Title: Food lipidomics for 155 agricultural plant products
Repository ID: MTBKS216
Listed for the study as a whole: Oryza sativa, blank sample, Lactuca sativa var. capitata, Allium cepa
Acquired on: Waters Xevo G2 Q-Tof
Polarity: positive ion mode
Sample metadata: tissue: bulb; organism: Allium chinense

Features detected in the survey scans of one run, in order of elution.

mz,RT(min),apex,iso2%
128.111,10.08,2.9e2,-
151.126,10.09,4.0e2,-
427.379,10.10,7.1e2,-
129.104,10.10,6.9e2,-
1013.948,10.10,3.3e2,-
139.041,10.10,3.1e2,-
1100.982,10.10,3.8e2,-
1382.328,10.10,3.3e2,-
1027.941,10.11,6.5e2,-
207.161,10.11,4.6e2,-
1421.372,10.11,3.6e2,-
989.860,10.11,4.7e2,-
690.515,10.11,4.2e2,-
171.151,10.12,6.4e2,-
1379.339,10.12,3.0e2,-
183.150,10.12,4.3e2,-
279.164,10.12,3.9e2,-
872.581,10.12,3.7e2,-
871.560,10.13,4.4e2,-
121.122,10.13,4.0e2,-
1013.956,10.14,4.1e2,-
183.146,10.14,3.8e2,-
125.108,10.14,8.0e2,-
910.840,10.14,5.7e2,-
987.905,10.15,6.2e2,-
171.143,10.15,4.1e2,-
691.501,10.15,4.5e2,-
690.502,10.16,5.2e2,-
207.159,10.16,3.6e2,-
118.084,10.16,5.5e2,-
392.291,10.16,4.1e2,-
946.865,10.17,6.9e2,-
1013.990,10.17,4.7e2,-
199.166,10.17,3.5e2,-
947.880,10.18,7.0e2,-
139.124,10.18,4.6e2,-
301.216,10.18,4.1e2,-
128.109,10.18,3.8e2,-
156.139,10.18,2.9e2,-
872.591,10.18,2.9e2,-
167.031,10.18,4.2e2,-
142.122,10.19,4.2e2,-
151.128,10.19,3.9e2,-
157.132,10.19,2.9e2,-
167.037,10.19,5.5e2,-
714.517,10.19,3.0e2,-
392.278,10.19,5.3e2,-
909.863,10.19,4.5e2,-
871.573,10.19,4.1e2,-
450.361,10.20,4.5e2,-
118.085,10.20,4.8e2,-
171.136,10.21,5.3e2,-
139.044,10.21,4.6e2,-
688.481,10.21,2.9e2,-
1241.831,10.21,3.4e2,-
908.863,10.22,6.8e2,-
171.148,10.22,5.8e2,-
946.904,10.22,3.0e2,-
139.120,10.22,4.1e2,-
279.154,10.24,8.0e2,-
183.147,10.24,5.5e2,-
199.161,10.24,4.9e2,-
908.837,10.24,4.2e2,-
1576.407,10.24,3.1e2,-
973.900,10.24,2.8e2,-
1014.957,10.25,2.8e2,-
129.103,10.25,5.5e2,-
188.201,10.25,3.6e2,-
716.514,10.25,3.2e2,-
1576.463,10.26,4.8e2,-
171.152,10.26,6.3e2,-
301.218,10.26,4.1e2,-
139.124,10.26,3.8e2,-
392.286,10.27,4.6e2,-
183.153,10.27,3.7e2,-
190.959,10.28,8.5e2,-
519.296,10.28,3.5e2,-
1379.273,10.28,3.5e2,-
1575.425,10.28,9.9e2,-
338.339,10.28,3.5e2,-
188.959,10.29,7.6e2,-
1379.334,10.29,4.5e2,-
1241.859,10.29,3.2e2,-
183.150,10.30,5.2e2,-
908.874,10.30,4.2e2,-
158.153,10.30,3.7e2,-
691.506,10.30,3.5e2,-
156.140,10.30,3.2e2,-
1572.436,10.31,8.6e2,-
427.377,10.31,7.2e2,-
1380.299,10.31,6.6e2,-
137.111,10.31,3.3e2,-
199.170,10.31,3.0e2,-
129.106,10.31,5.4e2,-
934.875,10.31,4.6e2,-
1574.367,10.31,3.9e2,-
960.891,10.32,3.8e2,-
758.556,10.32,4.8e2,-
690.517,10.32,2.9e2,-
279.162,10.33,5.7e2,-
114.091,10.33,4.7e2,-
999.923,10.34,3.0e2,-
167.033,10.34,4.3e2,-
392.294,10.34,3.4e2,-
1379.351,10.34,3.4e2,-
188.960,10.35,7.9e2,-
1380.323,10.35,5.7e2,-
183.150,10.35,5.5e2,-
1024.937,10.35,5.3e2,-
155.118,10.35,4.7e2,-
171.135,10.35,2.9e2,-
427.377,10.35,6.2e2,-
692.531,10.35,3.5e2,-
301.216,10.35,6.7e2,-
129.102,10.35,5.4e2,-
1575.412,10.35,4.6e2,-
151.124,10.35,4.4e2,-
142.124,10.35,3.2e2,-
167.037,10.36,7.0e2,-
1379.292,10.36,6.9e2,-
118.089,10.36,3.1e2,-
999.901,10.36,6.6e2,-
871.581,10.37,5.5e2,-
998.923,10.37,5.6e2,40
922.879,10.37,3.1e2,-
690.504,10.38,6.1e2,-
998.896,10.38,4.6e2,-
960.899,10.38,7.0e2,-
207.155,10.38,5.9e2,-
1240.840,10.38,4.3e2,-
716.510,10.38,4.2e2,-
199.176,10.38,3.6e2,-
188.957,10.38,9.9e2,-
1380.306,10.39,8.7e2,-
962.873,10.39,3.6e2,-
714.498,10.40,3.7e2,-
151.120,10.40,3.4e2,-
129.098,10.40,3.8e2,-
155.117,10.40,3.0e2,-
871.564,10.41,3.8e2,-
1241.838,10.41,3.8e2,-
183.146,10.42,8.7e2,-
156.143,10.42,3.1e2,-
450.359,10.42,3.0e2,-
413.269,10.42,2.9e2,-
188.959,10.42,8.0e2,-
962.865,10.42,4.7e2,-
338.343,10.42,3.2e2,-
171.149,10.43,5.2e2,-
128.100,10.43,3.4e2,-
102.092,10.43,3.0e2,-
111.092,10.43,8.7e2,-
279.150,10.43,5.5e2,-
923.882,10.43,5.0e2,-
137.109,10.43,3.5e2,-
1380.332,10.44,3.0e2,-
922.878,10.44,5.1e2,-
183.150,10.44,4.2e2,-
1241.815,10.45,4.8e2,-
219.174,10.45,3.3e2,-
1002.933,10.45,4.3e2,-
1001.923,10.45,3.3e2,-
151.125,10.46,5.8e2,-
279.160,10.46,4.3e2,-
139.125,10.46,5.1e2,-
207.162,10.46,4.5e2,-
886.822,10.46,4.4e2,-
392.282,10.46,4.0e2,-
1028.952,10.47,3.0e2,-
170.128,10.48,8.9e2,-
199.166,10.48,3.0e2,-
427.383,10.49,5.4e2,-
156.145,10.49,3.4e2,-
912.854,10.49,4.6e2,-
1380.297,10.50,7.3e2,-
690.498,10.50,6.7e2,-
301.220,10.50,7.0e2,-
392.287,10.50,6.1e2,-
209.086,10.52,4.2e2,-
125.111,10.52,4.2e2,-
128.109,10.53,4.9e2,-
338.345,10.53,3.6e2,-
137.110,10.53,3.2e2,-
948.891,10.53,4.0e2,-
171.154,10.54,3.1e2,-
871.555,10.55,7.4e2,-
427.367,10.55,6.7e2,-
912.851,10.55,5.2e2,-
392.280,10.55,4.7e2,-
1322.216,10.55,3.5e2,-
1380.320,10.55,4.0e2,-
167.032,10.55,3.2e2,-
199.167,10.55,3.1e2,-
155.118,10.55,4.0e2,-
171.146,10.56,2.9e2,-
253.173,10.56,4.4e2,-
1379.289,10.56,3.7e2,-
169.138,10.57,6.8e2,-
130.052,10.57,3.0e2,-
714.491,10.57,2.9e2,-
872.575,10.58,3.5e2,-
338.343,10.59,4.3e2,-
279.160,10.59,3.8e2,-
1241.337,10.59,3.0e2,-
183.148,10.59,3.7e2,-
1240.355,10.59,2.9e2,-
199.168,10.59,4.1e2,-
1054.988,10.59,3.4e2,-
125.111,10.60,5.9e2,-
151.124,10.60,3.7e2,-
142.124,10.60,3.3e2,-
1322.246,10.60,2.9e2,-
114.093,10.61,5.4e2,-
207.159,10.61,5.1e2,-
1241.849,10.61,3.2e2,-
183.143,10.61,3.2e2,-
427.360,10.61,2.9e2,-
149.934,10.62,8.2e2,-
1380.300,10.62,6.6e2,-
129.101,10.62,5.0e2,-
301.211,10.62,4.9e2,-
188.956,10.63,6.4e2,-
219.172,10.63,4.6e2,-
714.517,10.64,5.0e2,-
413.273,10.64,3.7e2,-
118.088,10.64,5.3e2,-
188.959,10.65,7.2e2,-
1028.033,10.65,2.8e2,-
183.149,10.65,5.2e2,-
137.108,10.66,4.0e2,-
129.102,10.66,7.4e2,-
872.559,10.66,3.5e2,-
936.904,10.66,3.3e2,-
114.089,10.67,3.2e2,-
207.162,10.67,2.9e2,-
1241.339,10.67,2.9e2,-
1027.027,10.67,3.9e2,-
102.092,10.67,3.8e2,-
690.502,10.67,3.3e2,-
156.137,10.67,4.9e2,-
279.156,10.67,3.5e2,-
714.536,10.68,4.0e2,-
167.033,10.68,6.1e2,-
1380.321,10.68,3.7e2,-
155.115,10.68,2.9e2,-
1053.019,10.69,4.1e2,-
235.166,10.69,3.2e2,-
190.958,10.70,9.4e2,-
1069.006,10.70,4.1e2,-
1026.976,10.70,6.9e2,-
936.891,10.71,3.9e2,-
1052.995,10.71,3.2e2,-
114.093,10.71,4.0e2,-
392.288,10.71,4.1e2,-
690.478,10.71,4.0e2,-
1128.106,10.71,3.1e2,-
139.044,10.72,5.3e2,-
719.472,10.72,3.1e2,-
301.219,10.72,5.8e2,-
1129.097,10.73,2.9e2,-
188.960,10.73,8.7e2,-
151.121,10.73,5.0e2,-
419.319,10.73,3.2e2,-
450.365,10.73,3.1e2,-
199.171,10.74,3.9e2,-
1026.962,10.74,3.0e2,-
690.509,10.74,2.9e2,-
209.084,10.74,3.0e2,-
171.132,10.74,2.9e2,-
1127.064,10.75,6.9e2,-
130.051,10.75,4.9e2,-
114.096,10.75,4.8e2,-
871.598,10.75,4.4e2,-
207.159,10.76,6.0e2,-
1242.337,10.76,3.1e2,-
1127.048,10.76,2.8e2,-
714.503,10.76,5.9e2,-
169.136,10.77,6.9e2,-
188.957,10.77,8.8e2,-
1053.986,10.77,4.4e2,-
392.277,10.77,3.7e2,-
937.898,10.77,3.2e2,-
690.514,10.77,4.0e2,-
111.095,10.78,6.3e2,-
1026.978,10.78,6.0e2,-
450.359,10.78,5.6e2,-
125.104,10.78,3.1e2,-
128.105,10.79,3.5e2,-
338.345,10.79,3.4e2,-
962.888,10.79,2.9e2,-
183.149,10.80,4.2e2,-
279.166,10.81,4.1e2,-
1053.951,10.81,4.0e2,-
1028.031,10.81,3.6e2,-
810.747,10.81,3.1e2,-
188.959,10.81,9.8e2,-
1053.926,10.81,6.9e2,-
207.154,10.81,6.2e2,-
871.581,10.81,5.6e2,-
155.118,10.82,3.8e2,-
1069.027,10.82,2.9e2,-
155.113,10.82,3.7e2,-
1240.835,10.83,4.4e2,-
171.152,10.83,3.8e2,-
112.110,10.83,2.9e2,-
1026.963,10.83,7.0e2,-
963.882,10.83,4.2e2,-
1241.308,10.83,3.1e2,-
1052.932,10.84,6.0e2,-
962.915,10.84,3.5e2,-
183.152,10.84,4.0e2,-
199.164,10.84,4.0e2,-
139.123,10.84,3.5e2,-
114.091,10.84,3.0e2,-
129.101,10.85,7.2e2,-
338.336,10.86,5.1e2,-
156.138,10.86,4.3e2,-
219.174,10.86,3.1e2,-
871.594,10.86,2.9e2,-
392.297,10.87,5.3e2,-
207.164,10.87,3.0e2,-
301.218,10.87,5.4e2,-
392.287,10.87,4.2e2,-
171.149,10.87,7.5e2,-
691.500,10.87,2.9e2,-
155.111,10.88,4.3e2,-
1027.009,10.88,4.0e2,-
125.107,10.88,4.7e2,-
450.358,10.88,3.8e2,-
950.907,10.89,5.1e2,-
167.035,10.90,4.9e2,-
118.086,10.91,3.9e2,-
714.519,10.91,3.2e2,-
1240.347,10.92,8.9e2,-
988.918,10.92,4.6e2,-
697.472,10.93,4.3e2,-
142.124,10.93,3.6e2,-
155.119,10.94,7.3e2,-
102.091,10.94,4.5e2,-
716.514,10.94,4.0e2,-
871.571,10.94,5.0e2,-
950.926,10.94,3.1e2,-
338.344,10.95,3.6e2,-
125.103,10.95,2.9e2,-
125.108,10.96,4.8e2,-
207.159,10.97,3.2e2,-
253.175,10.98,3.5e2,-
142.120,10.98,3.1e2,-
872.564,10.98,3.6e2,-
151.122,10.98,3.1e2,-
199.165,10.98,3.1e2,-
156.118,10.98,3.1e2,-
188.951,10.99,7.9e2,-
137.108,10.99,4.8e2,-
114.092,10.99,5.2e2,-
167.030,11.00,3.6e2,-
427.385,11.01,5.2e2,-
139.120,11.01,3.9e2,-
976.925,11.01,3.6e2,-
169.135,11.01,7.8e2,-
171.151,11.01,4.9e2,-
171.147,11.02,6.8e2,-
128.106,11.02,5.7e2,-
392.292,11.02,4.7e2,-
716.521,11.02,2.9e2,-
279.165,11.03,3.6e2,-
419.317,11.04,3.1e2,-
158.154,11.05,3.9e2,-
392.297,11.05,3.4e2,-
822.777,11.05,3.1e2,-
427.377,11.06,6.8e2,-
392.280,11.06,4.8e2,-
692.533,11.06,4.4e2,-
129.101,11.06,7.6e2,-
190.960,11.06,7.6e2,-
279.161,11.06,4.7e2,-
151.122,11.07,4.8e2,-
167.037,11.07,4.1e2,-
188.968,11.07,3.2e2,-
253.186,11.07,3.2e2,-
155.122,11.07,3.1e2,-
147.929,11.08,9.7e2,-
690.503,11.08,3.4e2,-
199.164,11.08,3.3e2,-
392.290,11.09,6.7e2,-
301.218,11.09,5.2e2,-
871.586,11.09,3.5e2,-
183.150,11.09,4.0e2,-
167.032,11.09,3.8e2,-
155.118,11.10,3.4e2,-
450.356,11.10,3.2e2,-
1240.810,11.10,3.0e2,-
183.140,11.12,5.1e2,-
167.041,11.12,3.3e2,-
149.930,11.12,9.4e2,-
139.114,11.12,5.1e2,-
716.518,11.13,3.5e2,-
338.342,11.13,4.5e2,-
125.107,11.13,6.1e2,-
714.514,11.13,5.1e2,-
